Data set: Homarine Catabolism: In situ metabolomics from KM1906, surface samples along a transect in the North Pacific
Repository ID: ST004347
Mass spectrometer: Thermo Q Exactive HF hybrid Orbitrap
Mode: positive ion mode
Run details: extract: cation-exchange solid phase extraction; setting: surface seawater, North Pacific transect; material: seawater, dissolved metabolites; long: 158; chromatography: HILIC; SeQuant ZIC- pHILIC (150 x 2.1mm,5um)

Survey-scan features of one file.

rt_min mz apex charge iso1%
8.79 212.164 1.8e4 - -
8.79 142.004 1.6e4 - -
8.79 127.112 1.6e4 - -
8.79 164.971 1.6e4 - -
8.79 113.060 1.5e4 - -
8.79 126.074 1.5e4 - -
8.81 300.885 5.0e4 - -
8.81 162.929 1.7e4 - -
8.81 90.055 1.7e4 - -
8.81 105.068 1.7e4 - -
8.81 105.070 1.7e4 - -
8.82 280.900 2.1e4 - -
8.82 129.091 1.7e4 - -
8.82 477.868 1.6e4 - -
8.82 153.077 1.6e4 - -
8.84 357.880 1.9e4 - -
8.85 127.050 4.9e4 - -
8.85 356.279 1.7e4 - -
8.87 164.981 2.1e4 - -
8.87 200.071 2.0e4 - -
8.87 319.055 1.7e4 - -
8.87 82.066 1.6e4 - -
8.87 315.920 1.5e4 - -
8.88 235.080 6.0e4 - -
8.88 168.946 4.3e4 - -
8.88 123.067 1.7e4 - -
8.90 356.880 8.8e4 - -
8.90 180.984 3.8e4 - -
8.90 224.128 2.9e4 - -
8.90 123.117 2.0e4 - -
8.90 107.090 2.0e4 - -
8.90 304.899 1.7e4 - -
8.90 203.956 1.7e4 - -
8.90 278.202 1.6e4 - -
8.91 109.076 2.4e4 - -
8.91 130.050 1.7e4 - -
8.93 358.877 1.7e4 - -
8.93 209.153 1.6e4 - -
8.95 161.092 8.6e4 - -
8.95 154.050 7.2e4 - -
8.95 378.862 3.5e4 - -
8.95 235.042 2.8e4 - -
8.95 194.103 1.9e4 - -
8.95 135.117 1.5e4 - -
8.96 213.060 5.9e4 - -
8.96 240.918 3.9e4 - -
8.96 124.118 3.7e4 - -
8.96 430.024 2.1e4 - -
8.96 285.200 1.8e4 - -
8.96 266.100 1.8e4 - -
8.96 157.170 1.7e4 - -
8.98 78.956 2.5e4 - -
8.98 228.159 1.6e4 - -
8.99 195.000 2.4e4 - -
8.99 202.922 2.1e4 - -
8.99 102.067 1.7e4 - -
9.01 318.939 2.1e4 - -
9.01 166.975 2.0e4 - -
9.01 438.829 2.0e4 - -
9.01 130.134 1.6e4 - -
9.02 100.040 4.7e4 - -
9.02 234.918 3.5e4 - -
9.02 137.984 3.4e4 - -
9.02 141.955 2.1e4 - -
9.02 144.102 2.0e4 - -
9.02 103.131 1.7e4 - -
9.02 353.906 1.6e4 - -
9.04 183.965 4.8e4 - -
9.04 256.059 3.2e4 - -
9.04 188.027 2.0e4 - -
9.04 198.149 1.9e4 - -
9.04 96.958 1.8e4 - -
9.04 225.134 1.6e4 - -
9.04 390.964 1.5e4 - -
9.05 275.928 2.2e4 - -
9.05 129.066 1.7e4 - -
9.05 179.064 1.6e4 - -
9.05 160.181 1.6e4 - -
9.05 133.105 1.5e4 - -
9.07 85.051 5.1e4 - -
9.07 96.056 4.8e4 - -
9.07 120.056 4.6e4 - -
9.07 144.081 2.4e4 - -
9.07 135.016 2.4e4 - -
9.07 125.082 2.3e4 - -
9.07 479.865 2.3e4 - -
9.07 97.051 2.0e4 - -
9.07 130.123 1.6e4 - -
9.09 294.972 2.6e4 - -
9.09 137.057 2.1e4 - -
9.09 118.050 2.0e4 - -
9.09 73.040 1.8e4 - -
9.09 315.920 1.6e4 - -
9.09 124.100 1.6e4 - -
9.10 69.045 4.1e4 - -
9.10 106.065 2.1e4 - -
9.10 84.081 1.7e4 - -
9.12 151.097 2.1e4 - -
9.12 122.060 2.1e4 - -
9.12 708.511 1.8e4 - -
